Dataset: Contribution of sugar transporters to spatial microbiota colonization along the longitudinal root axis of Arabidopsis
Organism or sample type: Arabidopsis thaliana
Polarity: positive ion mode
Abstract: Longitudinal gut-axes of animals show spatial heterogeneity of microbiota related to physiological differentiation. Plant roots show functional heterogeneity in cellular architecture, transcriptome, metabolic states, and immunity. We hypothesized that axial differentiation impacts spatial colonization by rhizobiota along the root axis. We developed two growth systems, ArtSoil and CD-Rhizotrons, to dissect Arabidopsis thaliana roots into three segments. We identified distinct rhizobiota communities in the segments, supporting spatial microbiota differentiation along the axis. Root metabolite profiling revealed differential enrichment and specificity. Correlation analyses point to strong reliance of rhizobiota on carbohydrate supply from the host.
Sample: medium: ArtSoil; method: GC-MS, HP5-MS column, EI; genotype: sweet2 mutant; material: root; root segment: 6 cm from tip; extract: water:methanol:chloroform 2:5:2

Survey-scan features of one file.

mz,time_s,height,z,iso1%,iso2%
176.1,306,9.6e4,-,-,-
258.0,307,4.1e4,1,20,9
66.0,307,2.7e4,-,-,-
151.0,307,1.7e5,1,15,9
204.1,307,3.8e4,1,18,9
171.1,307,3.7e5,1,17,8
186.1,307,2.4e4,1,19,8
184.0,318,2.7e5,1,11,4
134.0,318,2.1e5,1,10,4
214.0,318,1.3e5,1,13,4
229.1,318,5.1e4,1,13,5
103.0,318,4.4e4,-,-,-
143.0,318,3.5e4,1,10,6
140.0,318,2.5e4,1,8,-
120.0,318,1.9e4,1,16,-
73.1,320,4.2e5,1,10,21
200.1,320,3.9e5,1,13,5
89.0,320,4.8e4,1,13,-
108.0,320,4.7e4,1,10,-
199.0,320,3.4e4,-,-,-
88.1,320,3.3e4,-,-,-
80.0,320,2.9e4,-,-,-
81.0,320,1.8e4,-,-,-
157.0,320,1.7e4,1,7,-
119.1,320,1.7e4,-,-,-
191.1,322,5.1e4,1,19,10
103.1,322,3.7e4,-,-,-
66.0,322,2.3e4,-,-,-
281.0,323,7.7e4,1,28,17
221.1,323,8.7e4,1,25,13
263.1,323,2.3e4,1,24,-
126.0,325,1.7e4,-,-,-
132.1,327,4.3e4,-,-,-
71.1,329,2.8e4,-,-,-
85.1,329,2.2e4,-,-,-
113.0,333,3.6e4,1,11,-
281.0,337,2.4e4,1,28,18
104.0,339,1.9e4,-,-,-
89.0,339,1.7e4,1,14,-
71.1,344,3.2e4,-,-,-
102.1,348,5.1e4,-,-,-
131.1,351,5.7e4,1,14,-
152.0,355,2.0e5,1,13,4
166.1,355,2.8e4,-,-,-
167.1,355,2.4e4,1,18,5
207.0,357,1.5e5,1,21,13
295.1,357,4.6e4,1,32,18
71.1,367,4.6e4,-,-,-
85.1,367,3.5e4,-,-,-
207.0,369,2.7e5,1,20,12
73.1,369,1.6e5,-,-,-
295.1,369,7.4e4,1,33,17
199.0,369,5.7e4,1,12,5
184.0,369,4.9e4,1,12,4
110.0,369,1.9e4,-,-,-
71.1,371,1.9e4,-,-,-
117.1,372,1.6e5,1,12,5
73.1,372,1.6e5,1,10,-
191.1,372,4.4e4,1,23,9
190.1,372,4.3e4,-,-,-
66.0,372,2.1e4,-,-,-
133.0,372,1.7e4,-,-,-
219.1,372,1.8e4,1,20,10
173.1,378,2.8e4,1,15,6
177.1,381,1.5e4,1,20,11
201.1,396,5.5e4,1,16,5
83.1,396,1.7e4,-,-,-
71.1,397,2.6e4,-,-,-
85.1,397,1.8e4,-,-,-
187.1,400,3.8e4,1,18,6
103.0,400,3.0e4,1,12,-
116.1,401,2.4e5,1,13,4
73.1,401,1.1e5,1,10,-
102.1,411,4.0e4,-,-,-
169.1,412,4.3e4,1,13,-
154.1,412,4.1e4,-,-,-
97.1,412,3.9e4,1,12,6
83.1,412,3.6e4,1,10,-
87.1,412,2.1e4,-,-,-
126.0,412,1.5e4,-,-,-
139.1,412,1.6e4,-,-,-
82.1,412,1.6e4,-,-,-
281.0,415,2.8e4,1,29,15
154.1,416,3.9e4,1,12,-
139.1,416,1.7e4,-,-,-
169.1,416,4.5e4,1,11,-
83.1,416,3.8e4,-,-,-
97.1,416,3.6e4,-,-,-
87.1,416,1.9e4,-,-,-
84.1,419,7.1e4,1,8,-
265.1,419,5.4e4,1,19,6
226.1,419,3.8e4,1,15,5
183.1,419,3.5e4,-,-,-
142.1,419,2.0e4,-,-,-
211.1,419,1.9e4,-,-,-
152.0,424,6.4e4,1,15,5
167.1,424,2.2e4,1,15,-
100.0,427,2.3e5,1,12,22
70.0,427,5.3e4,-,-,-
188.0,427,1.8e4,-,-,-
147.1,427,4.0e6,1,17,9
73.1,427,2.2e6,1,10,10
133.0,427,1.4e6,1,16,8
220.1,427,1.1e6,1,19,9
235.1,427,1.1e6,1,20,9
146.1,427,5.8e5,-,-,-
160.0,427,3.5e5,1,16,25
86.0,427,3.0e5,1,13,16
72.1,427,2.5e5,-,-,-
131.0,427,2.3e5,-,-,-
89.0,427,2.2e5,1,10,6
103.0,427,1.9e5,1,13,14
205.1,427,1.8e5,1,18,10
190.1,427,1.7e5,1,18,8
174.0,427,1.2e5,1,22,13
117.0,427,8.5e4,-,-,-
132.0,427,8.2e4,-,-,-
119.0,427,7.4e4,1,17,9
163.0,427,6.9e4,-,-,-
130.0,427,4.3e4,-,-,-
115.0,427,3.9e4,-,-,-
66.0,427,3.4e4,-,-,-
118.0,427,3.3e4,-,-,-
116.0,427,2.7e4,-,-,-
144.0,427,2.3e4,-,-,-
61.0,427,2.2e4,1,7,-
71.1,427,2.0e4,-,-,-
158.0,427,1.5e4,-,-,-
164.1,427,1.5e4,-,-,-
155.0,429,5.8e4,1,14,10
355.1,429,2.7e4,1,35,22
267.0,429,2.3e4,1,24,17
71.1,432,2.2e4,-,-,-
187.1,443,1.7e4,1,15,7
180.1,447,2.7e4,1,16,5
281.0,451,1.2e5,1,29,18
369.1,451,4.5e4,1,38,25
241.0,453,7.1e4,1,16,9
73.1,460,4.3e5,1,10,-
89.0,460,9.2e4,1,10,6
102.0,460,1.9e4,-,-,-
103.0,460,1.8e4,-,-,-
132.1,460,7.3e5,1,12,6
71.1,464,1.0e5,-,-,-
85.1,464,7.0e4,1,8,-
127.0,464,2.4e4,1,12,-
70.1,464,2.2e4,-,-,-
170.2,464,1.7e4,1,16,-
99.1,464,1.7e4,-,-,-
126.0,464,1.7e4,-,-,-
84.1,464,1.6e4,-,-,-
98.1,464,1.6e4,-,-,-
228.1,475,2.3e5,1,13,4
73.1,475,1.6e5,1,9,-
184.0,475,1.0e5,1,11,4
134.0,475,7.0e4,1,12,21
110.0,475,5.8e4,1,5,-
77.0,475,4.2e4,-,-,-
281.0,478,2.0e4,1,28,19
144.1,479,5.5e4,1,14,8
227.0,486,2.1e4,1,18,10
211.0,486,1.4e5,1,15,8
255.1,486,4.4e4,1,18,10
270.1,486,2.3e4,1,20,9
133.0,486,1.9e4,-,-,-
281.0,490,6.9e4,1,28,18
369.1,490,2.2e4,1,38,26
189.1,490,4.8e4,1,23,13
171.1,490,5.5e4,1,18,17
73.1,496,8.3e4,1,11,-
117.1,496,4.7e4,1,14,11
116.0,496,2.1e4,-,-,-
131.1,497,5.9e4,1,13,11
179.0,499,4.6e4,1,16,5
105.0,499,2.5e4,-,-,-
135.0,499,2.2e4,-,-,-
110.0,500,2.2e4,1,5,-
175.1,505,4.5e5,1,15,1
190.2,505,8.3e4,1,17,2
91.0,505,2.0e4,1,11,9
85.1,507,2.3e4,1,10,-
71.1,507,1.6e4,-,-,-
201.1,507,3.2e4,1,17,6
117.0,507,2.0e4,-,-,-
131.1,510,2.6e4,-,-,-
84.1,511,2.2e4,-,-,-
100.0,514,2.8e4,1,14,10
174.1,514,2.6e5,1,19,8
73.1,514,6.5e4,1,11,-
86.1,514,2.4e4,-,-,-
71.1,518,4.1e4,-,-,-
85.1,518,3.1e4,1,11,-
218.1,519,4.2e4,1,24,12
204.1,519,1.8e4,-,-,-
205.1,519,2.0e5,1,21,-
117.0,519,7.8e4,1,14,-
103.0,519,6.5e4,-,-,-
299.1,519,8.4e6,1,34,19
314.1,519,2.2e6,1,26,14
73.1,519,1.4e6,1,9,8
